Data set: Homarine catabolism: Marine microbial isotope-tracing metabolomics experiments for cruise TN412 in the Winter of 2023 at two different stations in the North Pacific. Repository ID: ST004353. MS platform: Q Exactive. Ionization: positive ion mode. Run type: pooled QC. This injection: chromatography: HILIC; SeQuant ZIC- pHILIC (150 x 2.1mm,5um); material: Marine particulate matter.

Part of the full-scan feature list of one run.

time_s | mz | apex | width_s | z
1002 | 296.046 | 1.1e6 | 177 | -
1003 | 128.954 | 2.6e5 | 8 | -
1003 | 88.076 | 2.5e5 | 32 | -
1004 | 104.071 | 6.1e5 | 418 | -
1008 | 133.097 | 2.8e5 | 23 | -
1013 | 164.921 | 3.3e5 | 102 | -
1014 | 128.954 | 3.6e5 | 12 | -
1021 | 92.037 | 2.9e5 | 90 | -
1028 | 83.061 | 6.2e5 | 75 | -
1058 | 88.076 | 2.4e5 | 29 | -
1059 | 272.970 | 2.4e5 | 192 | -
1072 | 88.076 | 2.4e5 | 6 | -
1080 | 88.076 | 2.7e5 | 103 | -
1081 | 83.061 | 4.2e5 | 19 | -
1088 | 128.954 | 4.3e5 | 128 | -
1149 | 284.870 | 3.4e5 | 18 | -
1152 | 257.933 | 3.4e6 | 13 | 1
1152 | 262.888 | 9.4e5 | 15 | -
1152 | 274.959 | 3.1e5 | 13 | -
1152 | 514.859 | 2.4e5 | 9 | -
1164 | 175.119 | 9.9e5 | 22 | 1
1172 | 83.061 | 6.7e5 | 98 | -
1180 | 128.954 | 3.6e5 | 46 | -
1184 | 139.018 | 4.6e5 | 441 | -
1192 | 120.024 | 2.7e5 | 15 | -
1207 | 120.024 | 2.9e5 | 14 | -
1211 | 88.076 | 2.9e5 | 44 | -
1215 | 128.954 | 3.0e5 | 10 | -
1217 | 120.024 | 3.1e5 | 9 | -
1221 | 98.072 | 3.1e5 | 614 | -
1224 | 128.954 | 2.9e5 | 8 | -
1234 | 128.954 | 3.2e5 | 14 | -
1243 | 88.076 | 2.9e5 | 45 | -
1244 | 128.954 | 2.9e5 | 10 | -
1253 | 128.954 | 3.0e5 | 4 | -
1266 | 118.087 | 3.1e5 | 7 | -
1273 | 83.061 | 4.7e5 | 108 | -
1278 | 88.076 | 2.8e5 | 37 | -
1282 | 128.954 | 3.0e5 | 34 | -
1293 | 118.087 | 3.3e5 | 28 | -
1301 | 118.087 | 3.3e5 | 4 | -
1318 | 88.076 | 2.9e5 | 38 | -
1322 | 118.087 | 3.3e5 | 22 | -
1332 | 118.087 | 3.2e5 | 7 | -
1341 | 118.087 | 4.4e5 | 55 | -
1341 | 144.928 | 3.7e5 | 4 | -
1342 | 95.050 | 3.0e5 | 10 | -
1362 | 102.013 | 2.4e5 | 66 | -
1364 | 95.050 | 3.0e5 | 18 | -
1371 | 143.040 | 1.1e6 | 347 | -
1374 | 95.050 | 3.3e5 | 8 | -
1380 | 119.040 | 5.3e5 | 180 | -
1383 | 95.050 | 4.0e5 | 10 | -
1383 | 102.013 | 3.2e5 | 21 | -
1385 | 120.024 | 6.5e5 | 110 | -
1392 | 104.071 | 2.4e5 | 6 | -
1394 | 97.992 | 6.9e5 | 441 | -
1394 | 123.041 | 2.8e5 | 432 | -
1405 | 140.972 | 4.1e5 | 55 | -
1411 | 202.922 | 3.0e5 | 32 | -
1412 | 180.964 | 4.0e5 | 27 | -
1416 | 484.896 | 3.0e5 | 24 | -
1417 | 228.069 | 2.6e5 | 312 | -
1424 | 141.000 | 7.8e5 | 99 | 1
1424 | 88.076 | 2.5e5 | 48 | -
1425 | 95.050 | 7.8e5 | 47 | -
1428 | 120.024 | 2.7e5 | 4 | -
1429 | 60.045 | 4.6e5 | 43 | -
1429 | 61.040 | 6.0e5 | 247 | -
1430 | 140.971 | 3.9e5 | 21 | -
1436 | 95.050 | 7.7e5 | 29 | -
1436 | 75.056 | 2.6e5 | 38 | -
1439 | 128.575 | 3.4e5 | 12 | -
1440 | 129.334 | 2.9e5 | 20 | -
1441 | 129.957 | 2.9e6 | 11 | -
1441 | 885.797 | 4.4e5 | 32 | -
1442 | 102.092 | 2.6e5 | 47 | -
1442 | 277.098 | 2.4e5 | 6 | -
1443 | 442.901 | 1.9e6 | 37 | -
1443 | 572.821 | 2.8e5 | 9 | -
1444 | 212.095 | 1.4e6 | 4 | -
1444 | 144.927 | 5.9e5 | 4 | -
1444 | 118.087 | 4.9e5 | 7 | -
1444 | 234.077 | 4.2e5 | 52 | -
1445 | 60.045 | 8.8e5 | 24 | -
1445 | 582.340 | 2.9e5 | 14 | -
1446 | 274.936 | 2.9e6 | 41 | -
1446 | 381.904 | 5.6e5 | 32 | -
1446 | 528.888 | 4.6e5 | 33 | -
1446 | 433.883 | 3.5e5 | 5 | -
1446 | 615.814 | 3.3e5 | 29 | -
1446 | 762.766 | 3.3e5 | 19 | -
1447 | 170.950 | 4.5e5 | 33 | -
1448 | 571.349 | 3.8e5 | 28 | -
1449 | 833.786 | 1.0e6 | 21 | -
1449 | 319.904 | 8.3e5 | 32 | -
1449 | 697.323 | 7.2e5 | 13 | -
1449 | 613.841 | 4.3e5 | 22 | -
1449 | 509.850 | 4.0e5 | 6 | 1
1449 | 382.905 | 3.6e5 | 26 | -
1449 | 593.331 | 2.9e5 | 7 | -
1449 | 659.779 | 2.5e5 | 12 | -
1449 | 656.803 | 7.1e5 | 25 | -
1449 | 404.887 | 4.2e5 | 11 | -
1449 | 593.832 | 3.6e5 | 30 | -
1449 | 624.331 | 3.2e5 | 21 | -
1449 | 425.366 | 2.4e5 | 10 | -
1450 | 252.928 | 5.2e6 | 38 | -
1450 | 843.305 | 7.7e5 | 24 | -
1450 | 739.815 | 6.0e5 | 26 | -
1450 | 611.869 | 5.8e5 | 26 | -
1450 | 553.814 | 4.3e5 | 26 | -
1451 | 549.367 | 5.6e5 | 26 | -
1451 | 686.832 | 5.4e5 | 28 | -
1451 | 320.905 | 4.4e5 | 36 | -
1452 | 854.296 | 6.5e5 | 22 | -
1452 | 813.776 | 5.6e5 | 21 | -
1452 | 625.802 | 5.5e5 | 10 | -
1452 | 560.858 | 4.3e5 | 27 | -
1452 | 594.803 | 4.1e5 | 9 | -
1452 | 554.815 | 2.9e5 | 22 | -
1452 | 711.758 | 2.7e5 | 12 | -
1452 | 498.358 | 2.6e5 | 16 | -
1453 | 64.017 | 2.4e6 | 25 | -
1453 | 550.869 | 4.2e5 | 27 | -
1453 | 885.296 | 4.1e5 | 26 | -
1453 | 258.054 | 3.2e5 | 31 | -
1454 | 884.795 | 3.0e6 | 31 | -
1454 | 862.813 | 2.1e6 | 31 | 1
1454 | 634.820 | 1.1e6 | 23 | -
1454 | 633.349 | 1.1e6 | 24 | -
1454 | 804.759 | 1.0e6 | 27 | -
1454 | 605.793 | 6.6e5 | 12 | -
1454 | 728.823 | 5.6e5 | 20 | -
1454 | 591.859 | 5.2e5 | 22 | -
1454 | 823.796 | 4.8e5 | 23 | -
1454 | 748.832 | 4.5e5 | 17 | -
1454 | 298.923 | 4.1e5 | 22 | -
1454 | 518.367 | 3.3e5 | 20 | -
1455 | 62.982 | 3.8e7 | 41 | -
1455 | 705.839 | 3.3e6 | 27 | 1
1455 | 612.839 | 2.7e6 | 26 | -
1455 | 537.874 | 1.4e6 | 32 | -
1455 | 541.820 | 1.0e6 | 24 | -
1455 | 644.340 | 9.6e5 | 21 | 2
1455 | 444.874 | 9.0e5 | 17 | -
1455 | 687.803 | 7.0e5 | 21 | -
1455 | 398.885 | 6.4e5 | 30 | -
1455 | 832.314 | 5.4e5 | 20 | -
1455 | 843.806 | 5.1e5 | 22 | -
1455 | 709.785 | 4.9e5 | 11 | -
1455 | 488.840 | 4.8e5 | 27 | -
1455 | 447.349 | 3.9e5 | 7 | -
1455 | 697.823 | 3.5e5 | 20 | -
1456 | 393.864 | 1.7e6 | 24 | -
1456 | 341.886 | 1.3e6 | 34 | -
1456 | 455.865 | 1.2e6 | 17 | -
1456 | 749.803 | 1.1e6 | 21 | -
1456 | 413.860 | 9.8e5 | 22 | -
1456 | 381.878 | 8.8e5 | 28 | -
1456 | 499.829 | 8.4e5 | 24 | -
1456 | 360.878 | 7.8e5 | 10 | -
1456 | 771.785 | 6.2e5 | 11 | -
1456 | 826.740 | 6.1e5 | 22 | -
1456 | 742.757 | 5.7e5 | 22 | -
1456 | 740.784 | 5.3e5 | 10 | -
1456 | 382.876 | 5.0e5 | 27 | -
1456 | 487.843 | 3.2e5 | 22 | -
1457 | 486.865 | 1.1e7 | 33 | 1
1457 | 508.847 | 5.3e6 | 31 | -
1457 | 212.936 | 5.1e6 | 41 | -
1457 | 758.821 | 4.6e6 | 28 | -
1457 | 236.072 | 4.2e6 | 25 | 1
1457 | 621.857 | 3.6e6 | 30 | 1
1457 | 811.804 | 3.1e6 | 22 | 1
1457 | 636.793 | 2.7e6 | 27 | -
1457 | 789.822 | 2.3e6 | 26 | 1
1457 | 517.865 | 2.3e6 | 29 | -
1457 | 831.813 | 1.9e6 | 21 | -
1457 | 506.874 | 1.6e6 | 31 | -
1457 | 675.341 | 1.3e6 | 21 | 2
1457 | 873.804 | 1.1e6 | 22 | -
1457 | 759.323 | 9.6e5 | 25 | -
1457 | 603.820 | 9.5e5 | 22 | -
1457 | 622.359 | 8.3e5 | 14 | 2
1457 | 655.332 | 7.3e5 | 12 | -
1457 | 477.846 | 6.9e5 | 12 | -
1457 | 664.850 | 5.0e5 | 12 | -
1457 | 613.340 | 4.6e5 | 22 | -
1457 | 824.766 | 4.4e5 | 9 | -
1457 | 793.766 | 4.3e5 | 20 | -
1457 | 854.796 | 4.1e5 | 28 | -
1457 | 666.322 | 3.5e5 | 11 | -
1457 | 487.367 | 3.1e5 | 9 | -
1457 | 507.376 | 2.9e5 | 7 | -
1457 | 317.916 | 2.8e5 | 10 | -
1458 | 446.846 | 1.3e7 | 31 | 1
1458 | 694.848 | 5.5e6 | 32 | 1
1458 | 208.939 | 4.1e6 | 39 | -
1458 | 842.804 | 3.8e6 | 22 | -
1458 | 559.856 | 3.5e6 | 23 | -
1458 | 528.856 | 1.9e6 | 29 | -
1458 | 864.784 | 1.4e6 | 17 | -
1458 | 717.332 | 1.2e6 | 20 | 2
1458 | 475.874 | 1.2e6 | 28 | -
1458 | 791.794 | 1.1e6 | 21 | -
1458 | 718.802 | 9.8e5 | 22 | -
1458 | 728.322 | 8.6e5 | 19 | -
1458 | 748.332 | 7.3e5 | 18 | -
1458 | 466.841 | 6.3e5 | 10 | -
1458 | 875.776 | 6.1e5 | 22 | -
1458 | 751.775 | 4.2e5 | 12 | -
1458 | 750.304 | 4.1e5 | 21 | 2
1458 | 718.835 | 3.8e5 | 29 | -
1458 | 540.349 | 3.5e5 | 14 | -
1458 | 835.757 | 3.3e5 | 12 | -
1458 | 612.868 | 3.2e5 | 33 | -
1458 | 529.358 | 3.2e5 | 33 | -
1458 | 371.882 | 3.2e5 | 33 | -
1458 | 185.115 | 2.5e5 | 22 | -
1458 | 234.918 | 8.3e7 | 39 | 1
1458 | 274.910 | 6.4e7 | 37 | 1
1458 | 380.875 | 1.8e7 | 33 | -
1458 | 601.848 | 4.0e6 | 23 | 1
1458 | 727.821 | 3.9e6 | 22 | -
1458 | 530.829 | 3.6e6 | 30 | 1
1458 | 822.794 | 3.4e6 | 27 | -
1458 | 698.795 | 2.4e6 | 27 | -
1458 | 592.803 | 1.9e6 | 28 | -
1458 | 314.903 | 1.6e6 | 35 | -
1458 | 665.821 | 1.4e6 | 22 | -
1458 | 519.839 | 1.2e6 | 18 | -
1458 | 801.314 | 1.1e6 | 22 | 2
1458 | 466.858 | 1.1e6 | 29 | -
1458 | 812.305 | 1.0e6 | 20 | -
1458 | 770.314 | 9.9e5 | 23 | 2
1458 | 844.776 | 9.8e5 | 21 | -
1458 | 764.740 | 9.0e5 | 22 | -
1458 | 561.829 | 8.2e5 | 23 | -
1458 | 645.811 | 8.0e5 | 14 | -
1458 | 342.886 | 6.5e5 | 34 | -
1458 | 667.794 | 6.0e5 | 13 | -
1458 | 580.367 | 5.9e5 | 7 | 2
1458 | 781.306 | 4.7e5 | 7 | 2
1458 | 855.767 | 3.2e5 | 25 | -
1458 | 102.975 | 2.6e5 | 17 | -
1458 | 433.883 | 2.5e5 | 6 | -
1459 | 128.954 | 3.2e8 | 41 | -
1459 | 168.946 | 4.0e7 | 41 | 1
1459 | 340.882 | 3.1e7 | 33 | -
1459 | 318.900 | 1.8e7 | 37 | -
1459 | 296.918 | 1.4e7 | 39 | 1
1459 | 632.848 | 1.3e7 | 30 | 1
1459 | 402.882 | 1.2e7 | 34 | 1
1459 | 716.830 | 1.1e7 | 30 | -
1459 | 548.865 | 1.1e7 | 33 | 1
1459 | 526.884 | 1.1e7 | 35 | 1
1459 | 424.864 | 9.8e6 | 32 | 1
1459 | 380.900 | 9.4e6 | 37 | -
1459 | 464.883 | 9.3e6 | 35 | 1
1459 | 570.847 | 8.8e6 | 30 | 1
1459 | 800.813 | 8.6e6 | 30 | 1
1459 | 654.830 | 7.0e6 | 28 | 1
1459 | 486.839 | 6.7e6 | 30 | -
1459 | 552.811 | 6.1e6 | 29 | -
1459 | 610.866 | 6.0e6 | 32 | -
1459 | 674.839 | 5.8e6 | 28 | 1
1459 | 738.812 | 4.7e6 | 28 | -
1459 | 590.857 | 4.7e6 | 28 | -
1459 | 643.839 | 4.6e6 | 26 | -
1459 | 592.829 | 4.2e6 | 29 | -
1459 | 685.830 | 4.0e6 | 22 | -
1459 | 676.812 | 4.0e6 | 27 | 1
1459 | 778.831 | 3.9e6 | 31 | 1
1459 | 663.848 | 3.5e6 | 28 | -
1459 | 769.812 | 3.4e6 | 26 | 1
1459 | 614.811 | 3.2e6 | 28 | -
1459 | 358.919 | 3.1e6 | 38 | -
1459 | 747.830 | 2.7e6 | 23 | -
1459 | 579.866 | 2.6e6 | 31 | 1
1459 | 358.893 | 2.5e6 | 33 | -
1459 | 130.958 | 2.4e6 | 40 | -
1459 | 853.795 | 2.4e6 | 22 | -
1459 | 658.775 | 2.4e6 | 26 | -
1459 | 696.821 | 2.1e6 | 26 | -
1459 | 581.838 | 1.9e6 | 26 | -
1459 | 780.803 | 1.9e6 | 21 | -
1459 | 497.856 | 1.8e6 | 22 | -
1459 | 539.847 | 1.7e6 | 22 | -
1459 | 760.794 | 1.7e6 | 22 | -
1459 | 623.830 | 1.5e6 | 21 | -
1459 | 707.812 | 1.5e6 | 19 | -
1459 | 435.856 | 1.2e6 | 29 | -
1459 | 413.874 | 1.2e6 | 17 | -
1459 | 354.895 | 1.1e6 | 31 | -
1459 | 550.838 | 9.2e5 | 24 | -
1459 | 602.349 | 8.4e5 | 21 | 2
1459 | 706.341 | 8.3e5 | 17 | -
1459 | 591.358 | 8.1e5 | 25 | -
1459 | 759.823 | 7.8e5 | 13 | -
1459 | 664.350 | 7.6e5 | 21 | -
1459 | 729.794 | 5.4e5 | 18 | -
1459 | 678.778 | 4.9e5 | 13 | -
1459 | 895.785 | 4.9e5 | 16 | -
1459 | 583.811 | 4.8e5 | 14 | -
1459 | 866.757 | 4.3e5 | 10 | -
1459 | 823.296 | 3.9e5 | 27 | -
1459 | 518.868 | 2.9e5 | 6 | -
1459 | 832.815 | 2.7e5 | 26 | -
1459 | 105.988 | 2.5e5 | 11 | -
1460 | 720.776 | 1.5e6 | 29 | -
1460 | 782.776 | 1.3e6 | 26 | 1
1460 | 686.332 | 8.8e5 | 25 | -
1460 | 560.358 | 5.8e5 | 17 | -
1460 | 739.314 | 5.5e5 | 13 | -
1460 | 802.783 | 5.3e5 | 23 | -
1460 | 625.790 | 4.2e5 | 11 | -
1460 | 886.765 | 3.5e5 | 9 | -
1460 | 277.098 | 3.5e5 | 18 | -
1460 | 834.287 | 2.8e5 | 13 | -
1460 | 792.295 | 2.6e5 | 31 | -
1461 | 698.767 | 4.4e5 | 15 | -
1461 | 582.340 | 3.3e5 | 14 | -
1461 | 637.796 | 2.7e5 | 21 | -
1462 | 129.957 | 3.8e6 | 31 | -
1462 | 865.287 | 4.1e5 | 14 | -
1462 | 874.305 | 3.3e5 | 18 | -
1463 | 420.867 | 1.2e6 | 31 | -
1463 | 129.334 | 3.4e5 | 11 | -
1464 | 790.323 | 6.9e5 | 15 | -
1476 | 202.922 | 3.3e5 | 17 | -
1479 | 140.972 | 2.6e5 | 20 | -
1481 | 74.061 | 6.6e5 | 19 | -
1481 | 250.988 | 2.7e5 | 28 | -
1482 | 250.892 | 1.1e6 | 10 | 1
1483 | 290.884 | 5.3e5 | 9 | -
1484 | 184.920 | 8.7e5 | 9 | -
1485 | 144.928 | 7.5e6 | 10 | 1
1486 | 97.992 | 2.8e5 | 20 | -
1486 | 306.858 | 2.5e5 | 7 | -
1487 | 266.866 | 5.9e5 | 8 | -
1488 | 78.956 | 2.7e6 | 15 | -
1489 | 200.894 | 5.3e5 | 10 | -
1489 | 80.954 | 2.4e5 | 14 | -
1490 | 282.840 | 6.2e5 | 11 | 1
1491 | 160.901 | 7.8e6 | 13 | 1
1494 | 216.868 | 5.5e5 | 9 | -
1495 | 298.814 | 7.8e5 | 9 | 1
1495 | 260.858 | 2.8e5 | 9 | -
1496 | 176.875 | 1.4e7 | 9 | 1
1496 | 94.930 | 1.1e7 | 9 | -
1496 | 212.095 | 1.5e6 | 23 | 1
1496 | 252.045 | 7.3e5 | 9 | 1
1496 | 314.787 | 6.7e5 | 5 | -
1496 | 276.832 | 5.6e5 | 5 | -
1496 | 250.051 | 5.2e5 | 9 | 1
1496 | 232.842 | 4.1e5 | 7 | -
1496 | 138.920 | 4.0e5 | 9 | -
1496 | 376.788 | 3.0e5 | 5 | -
1496 | 96.928 | 1.7e6 | 8 | -
